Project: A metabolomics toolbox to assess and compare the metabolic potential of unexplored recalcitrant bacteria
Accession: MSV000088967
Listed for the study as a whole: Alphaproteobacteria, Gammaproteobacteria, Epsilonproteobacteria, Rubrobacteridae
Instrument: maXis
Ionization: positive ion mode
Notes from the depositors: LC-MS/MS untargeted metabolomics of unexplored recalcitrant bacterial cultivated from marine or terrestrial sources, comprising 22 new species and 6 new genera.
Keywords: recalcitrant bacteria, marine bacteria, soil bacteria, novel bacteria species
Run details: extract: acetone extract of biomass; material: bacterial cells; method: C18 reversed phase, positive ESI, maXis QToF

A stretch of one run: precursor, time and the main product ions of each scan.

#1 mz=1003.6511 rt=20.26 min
309.279 1
721.397 1
722.401 1
793.418 1
815.547 1
816.550 1
1001.637 2
1003.652 100

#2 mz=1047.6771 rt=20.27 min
577.318 1
765.423 3
766.426 1
837.443 1
851.459 1
859.574 2
860.576 1
981.608 1
1045.663 3
1047.678 100

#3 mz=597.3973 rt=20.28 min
309.279 1
595.372 1
597.397 100

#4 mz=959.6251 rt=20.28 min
677.370 1
749.391 1
771.521 1
957.610 2
959.626 100

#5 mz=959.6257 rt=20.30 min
677.370 1
749.392 1
771.521 1
957.611 3
959.627 100

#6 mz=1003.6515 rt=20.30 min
721.398 1
722.400 1
793.419 1
815.551 1
937.583 1
938.587 1
1001.638 4
1003.653 100

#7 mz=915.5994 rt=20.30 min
633.344 1
913.585 3
915.600 100

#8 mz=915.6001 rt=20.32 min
633.345 1
913.585 3
915.600 100

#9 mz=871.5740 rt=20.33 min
869.558 3
871.574 100

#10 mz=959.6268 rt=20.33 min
677.370 1
678.375 1
771.524 1
893.556 1
957.613 4
959.627 100

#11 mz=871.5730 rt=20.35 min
869.558 3
871.573 100

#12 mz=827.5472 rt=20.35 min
825.532 3
827.548 100

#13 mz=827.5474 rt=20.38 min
825.056 1
825.534 3
827.547 100

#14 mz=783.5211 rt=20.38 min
309.279 1
781.506 3
783.522 100

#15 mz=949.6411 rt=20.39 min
309.280 1
485.360 2
693.404 1
947.627 27
949.642 100

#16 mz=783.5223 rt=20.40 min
309.280 1
781.506 4
781.992 1
783.521 100

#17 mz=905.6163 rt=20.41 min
309.279 2
903.600 41
905.616 100

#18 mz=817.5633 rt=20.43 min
309.280 1
421.293 2
815.506 1
815.549 4
817.564 100

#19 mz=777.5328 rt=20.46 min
774.542 1
774.975 1
775.493 1
775.544 3
775.982 1
777.533 100

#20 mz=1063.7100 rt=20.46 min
621.345 1
737.429 1
779.442 1
781.457 3
782.459 1
853.477 1
854.480 1
859.577 1
867.490 1
903.603 2
904.608 2
1061.695 16
1063.710 100

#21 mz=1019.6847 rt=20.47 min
577.318 1
737.429 2
738.430 1
809.448 1
859.575 1
860.578 1
1017.669 13
1019.684 100

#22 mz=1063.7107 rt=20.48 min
779.438 1
781.455 3
782.461 1
853.476 1
860.576 1
867.493 1
903.601 2
904.604 1
1061.696 21
1063.711 100

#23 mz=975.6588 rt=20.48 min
693.402 1
815.547 1
909.612 1
973.642 9
975.658 100

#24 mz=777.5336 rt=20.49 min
507.278 1
775.494 2
775.543 2
775.979 1
777.533 100

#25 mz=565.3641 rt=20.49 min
89.059 1
90.977 1
185.117 1
187.133 2
226.952 1
283.263 1
284.268 1
309.279 4
310.282 1
427.315 1
562.855 3
563.355 4
563.852 2
565.363 100

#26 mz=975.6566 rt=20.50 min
693.401 1
765.422 1
815.546 1
909.614 1
973.642 16
975.657 100

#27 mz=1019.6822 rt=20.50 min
737.429 2
809.449 1
859.575 1
1017.668 25
1019.684 100

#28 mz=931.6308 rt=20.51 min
649.374 1
771.519 1
865.583 1
866.585 1
929.615 9
931.631 100

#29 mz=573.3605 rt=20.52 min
95.085 1
185.118 3
283.263 2
309.279 2
571.362 1
573.360 100

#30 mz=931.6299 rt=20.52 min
297.280 1
649.374 1
865.585 1
929.615 17
931.630 100

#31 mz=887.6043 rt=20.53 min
297.279 1
605.348 1
885.590 7
887.605 100

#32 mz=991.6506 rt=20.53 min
735.410 1
736.415 1
833.557 1
989.619 2
991.653 100

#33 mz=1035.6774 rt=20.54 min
779.439 2
780.443 1
877.586 2
878.588 1
1033.646 2
1035.679 100

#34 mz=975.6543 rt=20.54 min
909.613 2
973.641 42
975.656 100

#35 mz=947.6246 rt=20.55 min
309.280 1
691.385 1
789.531 1
945.592 1
947.626 100

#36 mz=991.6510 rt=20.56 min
735.411 1
833.558 1
989.620 2
991.651 100

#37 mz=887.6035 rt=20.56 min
885.589 26
887.604 100

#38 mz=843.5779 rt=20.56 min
841.565 8
843.580 100

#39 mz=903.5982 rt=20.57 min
647.361 1
901.565 1
903.601 100

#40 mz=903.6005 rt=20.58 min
647.360 1
901.566 1
903.601 100

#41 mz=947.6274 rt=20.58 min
691.384 1
945.593 1
947.626 100

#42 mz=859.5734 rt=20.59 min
857.538 2
858.035 1
859.574 100

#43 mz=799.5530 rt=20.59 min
323.295 1
796.986 1
797.496 1
797.537 5
797.999 1
799.553 100

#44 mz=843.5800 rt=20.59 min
841.564 33
843.579 100

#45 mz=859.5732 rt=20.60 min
857.535 1
858.033 1
859.573 100

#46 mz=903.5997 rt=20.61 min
647.361 1
745.506 1
901.564 1
902.064 1
903.600 100

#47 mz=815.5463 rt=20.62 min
309.280 1
813.510 2
814.008 1
815.547 100

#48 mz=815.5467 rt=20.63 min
309.280 1
813.504 2
814.008 1
815.547 100

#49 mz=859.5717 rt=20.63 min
441.355 1
857.533 1
858.037 1
859.574 100

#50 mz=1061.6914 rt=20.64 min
309.278 1
621.345 1
779.439 3
780.444 1
851.460 1
903.601 2
904.604 1
1058.740 1
1059.678 7
1061.694 100

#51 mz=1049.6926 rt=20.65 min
196.133 1
309.279 2
793.455 2
794.457 1
833.560 2
834.566 1
1046.700 1
1047.696 7
1049.694 100

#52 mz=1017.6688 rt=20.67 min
283.264 1
577.317 1
649.382 4
650.385 1
651.383 1
735.412 2
736.416 1
807.433 1
859.572 1
860.580 1
1015.652 5
1017.667 100

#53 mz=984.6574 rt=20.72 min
199.133 1
283.264 1
702.400 1
774.425 1
815.547 1
982.614 1
984.657 100

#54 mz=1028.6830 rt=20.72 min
199.133 4
200.136 1
283.264 5
284.267 1
309.278 1
655.455 1
746.429 2
747.432 1
859.573 1
860.578 1
1026.634 1
1026.682 1
1028.684 100

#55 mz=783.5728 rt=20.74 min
393.298 100
394.301 24
395.304 3
413.266 50
414.270 13

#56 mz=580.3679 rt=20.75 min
199.133 3
283.263 3
284.267 1
580.368 100

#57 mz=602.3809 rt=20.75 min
199.132 3
283.263 3
284.267 1
600.378 1
602.381 100

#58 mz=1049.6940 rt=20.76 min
621.346 1
793.454 2
794.458 1
877.585 2
878.588 1
931.595 1
1047.677 1
1049.694 100

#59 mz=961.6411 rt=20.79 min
705.402 1
789.531 1
959.620 1
961.641 100

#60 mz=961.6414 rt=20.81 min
705.403 1
789.533 1
961.642 100

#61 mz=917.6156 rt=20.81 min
661.377 1
915.598 1
917.617 100

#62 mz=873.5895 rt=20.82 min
871.572 1
873.590 100

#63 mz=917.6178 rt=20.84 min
661.376 1
917.616 100

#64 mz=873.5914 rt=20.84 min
872.569 5
873.590 100
873.997 1

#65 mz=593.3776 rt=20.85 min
89.060 1
199.133 3
283.264 1
309.280 3
310.283 1
593.376 100

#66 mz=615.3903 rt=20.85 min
109.102 1
199.133 3
309.279 3
310.283 1
613.428 2
613.889 1
615.389 100

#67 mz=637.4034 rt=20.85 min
199.133 3
200.136 1
309.279 3
310.282 1
635.404 1
637.402 100

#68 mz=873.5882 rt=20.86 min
617.351 1
873.591 100

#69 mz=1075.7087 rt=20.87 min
621.345 1
749.429 1
793.455 4
794.457 2
865.476 1
903.601 3
904.602 1
1073.702 1
1075.711 100

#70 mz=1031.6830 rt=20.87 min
749.428 2
750.431 1
821.449 1
859.575 1
860.577 1
1029.671 1
1031.683 100

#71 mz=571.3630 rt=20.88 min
109.101 1
199.133 4
200.137 1
309.278 4
310.283 1
569.401 2
571.362 100

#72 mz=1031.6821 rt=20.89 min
749.427 2
750.429 1
821.449 1
859.572 1
860.578 1
1029.669 1
1031.683 100

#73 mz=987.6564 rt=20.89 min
705.403 1
815.547 1
985.644 1
987.659 100

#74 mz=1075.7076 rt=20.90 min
621.343 1
793.454 3
794.457 2
865.474 1
879.491 1
903.599 2
904.602 1
1073.722 1
1075.709 100

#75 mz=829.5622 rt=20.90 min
503.326 1
829.562 100

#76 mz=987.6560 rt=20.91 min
705.402 1
777.421 1
815.547 1
987.657 100

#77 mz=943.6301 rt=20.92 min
661.376 1
941.616 1
943.631 100

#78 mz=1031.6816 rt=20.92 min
649.382 1
749.428 2
750.432 1
821.451 1
859.574 1
1029.680 1
1029.701 1
1031.684 100

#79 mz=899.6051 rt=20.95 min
617.349 1
897.590 1
899.606 100

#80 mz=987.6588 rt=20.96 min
705.403 1
777.421 1
985.673 1
987.659 100

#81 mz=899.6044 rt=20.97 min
617.350 1
899.607 100

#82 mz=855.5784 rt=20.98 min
855.580 100
855.982 1

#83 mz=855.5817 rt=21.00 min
855.579 100
855.982 1

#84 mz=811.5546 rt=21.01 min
809.537 1
811.553 100

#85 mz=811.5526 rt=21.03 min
809.540 1
811.552 100

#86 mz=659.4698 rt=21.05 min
657.453 1
659.470 100

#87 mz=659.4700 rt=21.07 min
657.455 1
659.472 100

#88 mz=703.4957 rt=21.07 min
419.225 1
701.480 1
703.497 100

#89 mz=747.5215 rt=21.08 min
463.252 1
745.507 1
747.523 100

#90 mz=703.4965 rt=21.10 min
419.226 1
701.481 1
703.499 100

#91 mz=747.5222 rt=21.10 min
463.252 1
745.507 1
747.523 100
